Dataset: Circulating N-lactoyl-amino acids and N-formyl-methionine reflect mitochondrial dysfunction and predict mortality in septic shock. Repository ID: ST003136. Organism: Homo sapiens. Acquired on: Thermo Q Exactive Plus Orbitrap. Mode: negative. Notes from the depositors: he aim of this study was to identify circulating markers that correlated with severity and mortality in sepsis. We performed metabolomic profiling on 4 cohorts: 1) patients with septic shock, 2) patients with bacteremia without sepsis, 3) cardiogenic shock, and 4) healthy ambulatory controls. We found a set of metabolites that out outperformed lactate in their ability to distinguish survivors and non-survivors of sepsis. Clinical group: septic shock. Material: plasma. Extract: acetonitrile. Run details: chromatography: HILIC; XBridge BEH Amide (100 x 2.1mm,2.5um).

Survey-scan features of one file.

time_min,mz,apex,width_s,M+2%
6.73,681.049,7.8e5,8,-
6.73,659.569,6.1e5,5,-
6.73,496.046,4.7e5,5,-
6.73,824.088,4.7e5,5,-
6.73,82.259,4.3e5,7,-
6.73,168.006,3.9e5,6,-
6.73,169.977,3.2e5,7,-
6.73,311.019,2.9e5,7,-
6.73,670.059,2.6e5,6,-
6.73,347.003,2.4e5,21,-
6.73,200.960,1.9e5,9,-
6.73,269.009,1.7e5,7,-
6.73,87.032,1.6e5,7,-
6.75,291.243,8.7e5,6,-
6.75,111.009,8.6e5,6,-
6.75,163.942,6.5e5,5,-
6.75,427.009,5.6e5,8,-
6.75,328.835,5.5e5,8,-
6.75,114.020,1.8e5,521,-
6.75,116.035,1.1e5,20,-
6.75,227.087,9.1e4,50,-
6.77,165.040,9.3e5,8,-
6.77,237.007,3.2e5,9,-
6.77,118.999,1.5e5,12,-
6.77,215.010,1.2e5,321,-
6.78,209.030,8.6e5,19,-
6.78,191.109,3.2e5,7,-
6.78,146.046,2.1e5,5,-
6.78,188.057,2.0e5,6,-
6.78,191.049,7.6e4,3,-
6.78,314.055,6.9e4,13,-
6.78,238.094,5.7e4,91,-
6.78,143.071,5.5e4,520,-
6.80,92.035,8.1e5,505,-
6.80,307.078,7.0e5,6,-
6.80,433.014,3.6e5,18,-
6.80,389.061,2.8e5,10,-
6.80,157.123,1.4e5,272,-
6.80,391.008,1.4e5,5,-
6.80,703.032,1.3e5,7,-
